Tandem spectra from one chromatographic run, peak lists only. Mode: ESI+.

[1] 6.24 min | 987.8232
(175.148,3), (177.164,21), (183.174,18), (195.175,63), (196.178,9), (201.185,8), (213.185,40), (214.188,5), (275.200,4), (339.268,4), (357.279,100), (358.283,26), (359.287,3), (413.362,4)

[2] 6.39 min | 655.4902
(455.313,100), (456.317,32), (457.322,4), (473.324,8), (655.491,100)

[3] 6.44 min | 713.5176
(228.204,1), (711.499,1), (713.518,100)

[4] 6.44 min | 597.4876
(149.133,7), (153.128,7), (181.086,6), (183.174,7), (185.134,8), (193.082,8), (209.133,5), (211.147,7), (227.185,7), (245.152,12), (277.144,5), (310.316,11), (311.314,19), (312.319,8), (319.240,6), (337.252,7), (338.253,6), (355.144,5), (355.265,22), (356.268,8), (369.227,6), (397.310,18), (594.437,6), (594.595,5), (595.454,100)

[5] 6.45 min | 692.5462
(145.100,4), (159.119,4), (161.134,4), (199.149,3), (227.199,66), (228.206,9), (245.154,10), (291.121,4), (293.136,5), (295.117,16), (295.151,6), (297.131,5), (319.242,7), (337.253,29), (338.254,6), (352.358,15), (355.262,39), (356.272,6), (369.276,9), (397.311,100), (398.315,27), (399.316,6), (415.319,11), (416.334,5), (421.332,3), (689.432,3), (689.495,6), (690.493,6)

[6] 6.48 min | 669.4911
(667.479,1), (669.491,100)

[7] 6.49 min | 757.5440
(157.125,3), (169.158,3), (209.081,3), (227.198,19), (228.205,3), (265.101,3), (265.254,3), (267.118,3), (337.257,5), (341.286,3), (355.264,5), (357.153,5), (357.189,4), (369.283,5), (405.351,2), (525.397,13), (526.401,5), (755.446,2), (755.516,8), (757.543,100)

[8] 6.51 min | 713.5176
(227.201,1), (713.518,100)

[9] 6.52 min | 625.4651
(477.987,1), (540.006,2), (558.014,1), (622.029,13), (623.032,3), (625.465,100)

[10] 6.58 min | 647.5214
(145.101,4), (147.117,4), (159.116,6), (161.132,4), (199.148,7), (209.133,6), (211.149,7), (213.164,7), (227.144,9), (227.201,53), (228.204,8), (229.159,4), (241.195,3), (245.154,4), (319.243,12), (320.244,3), (337.253,22), (338.257,8), (355.264,4), (411.326,100), (412.330,32), (413.332,5), (429.336,4), (645.471,6)

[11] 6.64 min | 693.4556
(227.202,4), (251.128,7), (265.142,5), (337.233,4), (379.211,21), (380.209,4), (451.304,10), (452.307,5), (493.278,13), (565.372,7), (689.500,7), (690.500,100), (691.504,33), (693.458,56)

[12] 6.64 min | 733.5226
(209.075,3), (227.201,7), (228.203,3), (323.142,3), (463.377,3), (730.550,4), (731.539,5), (731.615,26), (733.523,100)

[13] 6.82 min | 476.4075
(163.072,7), (163.146,6), (181.084,6), (191.067,7), (197.075,7), (237.109,7), (276.228,12), (277.228,8), (282.279,5), (435.344,8), (473.347,72), (474.348,35), (474.404,10), (474.452,7), (476.408,100)

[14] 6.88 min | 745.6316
(191.107,1), (195.096,3), (197.079,1), (227.200,2), (235.134,2), (241.213,2), (347.229,1), (355.263,2), (369.283,4), (370.279,1), (449.362,4), (503.445,1), (517.389,2), (559.468,4), (703.583,2), (742.550,6), (743.560,22), (745.632,100)

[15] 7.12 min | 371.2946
(285.014,7), (368.390,55), (369.393,100)

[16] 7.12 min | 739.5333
(227.201,5), (237.109,4), (251.121,4), (307.187,5), (308.185,4), (366.199,4), (421.256,14), (422.258,17), (451.305,10), (452.304,14), (535.319,6), (536.328,15), (537.333,4), (539.361,8), (541.363,4), (565.365,6), (566.378,8), (735.496,5), (736.505,100), (736.595,4), (737.386,4), (737.508,54), (739.543,23)

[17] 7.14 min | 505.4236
(153.056,2), (156.137,4), (182.160,2), (198.187,2), (212.197,2), (223.166,3), (233.116,2), (282.281,10), (283.283,4), (296.297,2), (304.262,12), (305.250,9), (308.296,44), (309.297,6), (319.155,2), (463.378,8), (464.372,2), (502.388,6), (503.273,2), (503.358,7), (505.427,100)

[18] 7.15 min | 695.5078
(495.330,56), (496.334,19), (497.335,4), (693.480,6), (693.563,2), (695.507,100)

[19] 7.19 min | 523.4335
(193.088,1), (212.200,1), (324.327,12), (325.330,3), (342.337,17), (343.341,3), (521.302,1), (523.433,100)

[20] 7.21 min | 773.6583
(153.127,4), (159.116,4), (187.147,4), (189.128,3), (199.148,5), (209.133,10), (213.163,6), (227.144,11), (227.178,5), (228.149,3), (229.158,3), (295.209,3), (319.241,17), (320.247,5), (337.252,50), (338.255,19), (354.280,100), (355.281,25), (449.358,3), (491.336,3), (491.412,10), (539.406,6), (554.457,4), (587.505,6), (771.545,4), (771.648,22), (773.662,40)

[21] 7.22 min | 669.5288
(158.063,1), (311.146,1), (467.331,1), (667.447,2), (667.516,4), (667.777,1), (669.528,100)

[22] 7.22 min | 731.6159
(291.115,2), (295.121,2), (379.216,2), (729.579,3), (731.615,100)

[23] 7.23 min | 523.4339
(324.327,21), (325.329,4), (342.337,30), (343.340,6), (523.433,100)

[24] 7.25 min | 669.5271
(467.334,7), (468.339,2), (667.516,16), (669.528,100)

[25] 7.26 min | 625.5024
(393.970,3), (475.990,3), (477.983,3), (540.008,12), (558.018,4), (622.028,81), (623.031,28), (625.501,100)

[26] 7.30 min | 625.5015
(415.975,2), (455.989,2), (475.991,2), (477.989,4), (540.006,7), (558.018,2), (622.028,47), (623.031,16), (625.501,100)

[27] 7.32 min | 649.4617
(265.143,10), (449.286,13), (521.373,9), (522.393,5), (649.456,100)

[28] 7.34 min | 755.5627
(217.106,2), (227.197,2), (237.110,2), (355.263,3), (555.386,35), (556.391,10), (557.393,6), (597.441,1), (752.521,2), (753.537,4), (755.565,100)

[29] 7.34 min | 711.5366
(149.133,2), (169.158,13), (170.165,2), (219.211,4), (223.205,2), (227.201,1), (233.227,1), (237.220,3), (241.213,2), (251.237,2), (255.233,3), (511.360,47), (512.364,13), (513.366,2), (708.497,2), (709.517,5), (711.539,100)

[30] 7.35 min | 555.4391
(145.102,5), (149.132,6), (159.116,6), (161.134,4), (185.131,4), (193.122,4), (199.148,8), (209.133,4), (213.163,6), (214.170,4), (227.201,13), (241.196,5), (245.154,6), (247.167,5), (254.202,5), (255.213,5), (261.184,4), (273.186,7), (299.205,4), (299.271,8), (319.238,4), (323.274,11), (337.255,5), (341.286,12), (355.264,100), (356.265,24), (358.310,75), (359.314,13)

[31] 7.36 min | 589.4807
(379.286,38), (391.281,58), (393.300,52), (407.311,36), (421.321,45), (589.474,100)

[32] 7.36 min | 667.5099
(181.157,4), (467.335,43), (468.341,8), (469.339,7), (664.471,13), (665.491,8), (667.512,100)

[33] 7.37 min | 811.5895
(171.140,3), (611.410,24), (612.416,6), (811.590,100)

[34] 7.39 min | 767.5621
(227.198,4), (449.359,2), (567.386,46), (568.389,17), (569.383,3), (671.416,3), (764.660,4), (765.541,4), (767.565,100)

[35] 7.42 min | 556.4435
(145.102,4), (147.116,3), (149.133,3), (163.148,4), (213.164,5), (227.200,7), (245.155,6), (247.172,3), (323.274,6), (324.274,3), (341.281,13), (355.262,26), (356.267,9), (358.310,100), (359.315,21)

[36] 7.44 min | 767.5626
(567.387,43), (568.392,13), (767.565,100)

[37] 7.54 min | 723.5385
(495.260,5), (523.362,42), (524.369,10), (525.370,9), (721.503,15), (723.539,100)

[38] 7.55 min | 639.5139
(223.092,1), (321.245,2), (637.508,1), (639.518,100)

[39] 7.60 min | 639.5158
(156.135,2), (223.097,2), (352.354,2), (437.316,3), (637.360,2), (637.499,51), (639.517,100)

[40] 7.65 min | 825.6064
(413.263,6), (625.440,49), (626.437,20), (627.452,5), (825.616,100)

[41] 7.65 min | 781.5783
(265.252,1), (581.402,33), (582.404,11), (583.410,2), (779.505,1), (781.578,100)

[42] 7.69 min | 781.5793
(581.400,32), (582.407,13), (583.403,4), (781.579,100)

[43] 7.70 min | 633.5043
(463.376,16), (464.380,5), (477.395,5), (478.401,4), (631.526,5), (633.505,100)

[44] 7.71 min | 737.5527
(227.202,5), (237.222,8), (270.247,5), (495.267,19), (537.375,30), (538.380,16), (539.389,7), (551.333,24), (607.392,19), (663.455,13), (734.018,9), (734.510,5), (735.533,5), (737.552,100)

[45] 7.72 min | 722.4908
(439.202,16), (440.205,3), (495.266,83), (496.267,25), (497.274,6), (551.328,100), (552.332,41), (553.335,9), (607.392,100), (608.395,37), (609.397,8), (663.454,75), (664.456,34), (665.459,9), (685.436,27)

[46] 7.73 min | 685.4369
(413.342,1), (685.435,100)

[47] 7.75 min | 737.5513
(439.207,9), (495.267,54), (496.266,7), (537.375,44), (538.376,14), (539.391,4), (551.330,57), (552.333,11), (607.391,69), (608.394,10), (663.454,36), (664.461,11), (735.501,3), (737.557,100)

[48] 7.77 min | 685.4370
(413.340,1), (685.437,100)

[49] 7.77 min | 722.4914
(439.203,18), (440.205,3), (495.268,97), (496.271,25), (497.277,8), (551.330,98), (552.332,36), (553.340,6), (554.341,3), (607.393,100), (608.394,35), (609.401,9), (653.517,4), (663.456,53), (664.460,32), (665.462,11), (685.435,11), (686.439,3)

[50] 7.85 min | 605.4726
(227.201,54), (228.204,16), (251.129,43), (321.241,18), (323.257,20), (324.252,13), (329.160,13), (491.409,35), (603.368,15), (603.418,26), (603.497,100)

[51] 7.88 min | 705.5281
(265.142,15), (435.349,6), (463.375,11), (577.443,10), (578.442,3), (591.465,5), (703.499,13), (703.587,100), (703.999,8), (705.528,95)

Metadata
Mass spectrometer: maXis
Study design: Synthetic mixtures of acyl esters were made by esterification with fatty acids of different chain lengths and analysed by LC-MS/MS to create reference MS/MS spectra. These spectra support reverse metabolomics searches of public data. No biological comparison is designed.
Run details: method: LC-MS/MS, maXis Q-ToF, positive mode; material: synthetic acyl ester mixture with fatty acid C12:0; run type: standard
Title: Synthetic mixtures of acyl esters
Keywords: acyl esters, lipid
